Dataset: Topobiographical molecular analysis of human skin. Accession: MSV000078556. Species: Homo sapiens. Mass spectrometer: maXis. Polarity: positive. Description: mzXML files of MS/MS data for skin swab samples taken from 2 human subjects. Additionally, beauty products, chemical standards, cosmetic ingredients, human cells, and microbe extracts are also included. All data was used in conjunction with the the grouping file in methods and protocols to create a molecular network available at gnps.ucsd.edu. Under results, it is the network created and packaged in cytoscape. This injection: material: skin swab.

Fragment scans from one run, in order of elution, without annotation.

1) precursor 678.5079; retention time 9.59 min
strong (>30%): 337.105 365.135 366.138
medium (5-30%): 231.199 338.107 678.507
weak (<5%): 107.969 117.095 173.153 203.162 211.100 213.127 226.224 232.196 279.233 307.271 310.286 324.295 367.145 552.500 569.415 604.409 635.847 663.451 665.376 673.303 674.676 675.179 675.507 675.847 675.992 676.169 676.490 676.707 676.975

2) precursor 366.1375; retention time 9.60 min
strong (>30%): 366.139
medium (5-30%): 243.098
weak (<5%): 107.967 119.962 129.986 163.036 164.836 184.883 228.878 233.154 236.930 244.112 245.110 262.118 268.240 283.844 287.170 319.316 347.319 363.257

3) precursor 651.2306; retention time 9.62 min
strong (>30%): 337.105 338.107
medium (5-30%): 91.054 109.098 143.078 155.138 159.113 247.244 255.232 268.162 278.251 283.266 285.837 296.866 298.159 323.254 335.257 337.271 339.115 349.181 350.345 353.266 371.090 377.239 391.206 397.318 405.908 407.372 409.377 429.305 435.349 482.357 565.791 617.462 631.570 648.959

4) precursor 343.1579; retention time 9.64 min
strong (>30%): 105.034 163.075
medium (5-30%): 107.966 135.046 149.956 164.079 340.400 341.395
weak (<5%): 101.127 139.987 158.970 162.920 175.951 177.108 180.164 181.948 195.113 264.233 268.243 327.234 341.265

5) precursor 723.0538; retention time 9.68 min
strong (>30%): 723.050
medium (5-30%): 101.097 115.091 115.114 117.090 173.156 175.135 233.175 289.137 348.294 349.261 356.775 413.349 501.887 535.173 541.910 552.752 685.427 705.685 707.509 714.879 715.033 719.165 719.602 719.869 720.051 720.192 721.320 721.474 721.536
weak (<5%): 174.154

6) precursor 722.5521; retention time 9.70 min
strong (>30%): 722.552
medium (5-30%): 115.113 117.090 173.152 175.136 714.038 714.540 719.492
weak (<5%): 203.165 295.152 337.103 347.278 405.316 429.291 543.378 544.398 659.461 707.562 715.045 716.551 719.541 719.624 720.217

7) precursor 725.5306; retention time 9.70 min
strong (>30%): 722.551 723.051 723.557 725.531
medium (5-30%): 115.112 117.090 173.154 231.193 233.176 269.713 301.716 337.110 487.322 543.383 685.442 714.053 714.537 715.038
weak (<5%): 101.095 116.117 251.188 427.305 713.375 722.322 722.644

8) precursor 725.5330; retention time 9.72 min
strong (>30%): 722.553 723.055 723.553 725.530
medium (5-30%): 117.091 173.153 714.537 722.048
weak (<5%): 115.111 175.135 231.195 232.197 233.174 269.717 298.744 311.220 337.105 371.245 387.257 503.357 714.038 716.510 717.010 722.453 723.178 723.283

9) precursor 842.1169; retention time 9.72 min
strong (>30%): 838.638 839.137 839.634 842.109
medium (5-30%): 115.115 117.092 173.156 185.137 203.165 227.195 231.194 241.219 243.172 269.249 289.250 337.107 365.137 365.173 384.869 385.252 390.271 412.815 428.301 486.344 513.206 532.885 607.380 715.958 738.029 791.671 819.030 837.627 839.297 840.136

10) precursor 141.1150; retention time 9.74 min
strong (>30%): 112.086 141.114
medium (5-30%): 98.072 113.092
weak (<5%): 114.089 114.982 115.052 115.971 117.984 125.969

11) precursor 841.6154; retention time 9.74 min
strong (>30%): 838.634 839.141 839.641 841.615
medium (5-30%): 115.074 115.113 143.105 173.155 177.118 227.196 231.191 233.179 256.149 260.934 293.219 298.739 364.212 365.133 405.279 408.134 415.328 455.078 510.408 574.407 727.517 771.621 799.421 815.688 830.648 838.443 838.536
weak (<5%): 308.195 399.175 435.071 735.503 838.781

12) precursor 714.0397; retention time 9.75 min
strong (>30%): 115.112 173.153 231.196 714.038
medium (5-30%): 177.089 234.172 242.184 251.181 269.720 272.749 298.737 327.765 328.262 337.105 356.778 357.282 357.790 363.328 366.127 377.192 429.279 444.351 545.354 598.971 605.411 629.475 696.441 711.007 711.510 711.567 711.830 711.883 712.539

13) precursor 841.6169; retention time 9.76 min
strong (>30%): 173.152 838.632 839.133 839.642 841.612
medium (5-30%): 115.076 115.113 117.091 131.074 133.086 227.203 231.195 255.149 261.088 270.250 298.753 313.273 342.202 406.830 408.315 429.302 447.286 467.323 641.429 672.508 830.300 837.696 838.148 838.757 839.037

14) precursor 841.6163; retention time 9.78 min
strong (>30%): 838.634 839.136 839.640 841.611
medium (5-30%): 99.082 109.100 115.113 117.090 173.152 231.193 233.175 244.964 289.233 301.716 729.008 736.403 773.610 825.957 838.755 838.806 839.308 839.770
weak (<5%): 174.154 232.196 281.247 298.736 347.279 362.892 427.311 598.440 714.580 830.122 836.614 839.226 839.480

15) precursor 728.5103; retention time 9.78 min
strong (>30%): 725.029 725.529 726.032
medium (5-30%): 726.534 728.509
weak (<5%): 115.113 117.094 173.154 174.157 214.155 231.198 243.175 272.196 311.217 337.105 369.265 680.480 724.053 724.550 724.965

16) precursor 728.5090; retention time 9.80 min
strong (>30%): 725.029 725.530 726.031
medium (5-30%): 115.112 726.534 728.510
weak (<5%): 117.093 173.155 214.156 233.177 272.193 289.236 301.220 329.230 427.294 429.283 543.380 617.416 686.436

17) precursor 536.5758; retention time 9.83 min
strong (>30%): 536.575
medium (5-30%): 151.110 182.047 208.881 212.135 225.880 239.155 255.932 262.253 264.932 272.263 273.249 278.065 281.290 282.283 284.295 285.291 286.294 300.286 311.179 327.209 354.357 365.132 403.368 451.806 452.672 489.800 493.418 518.493 519.495
weak (<5%): 280.269

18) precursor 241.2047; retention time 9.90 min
strong (>30%): 241.203
medium (5-30%): 123.116 163.074
weak (<5%): 156.990 171.949 175.958 178.999 179.977 205.119 210.915 211.935 216.946 217.086 234.956 238.955
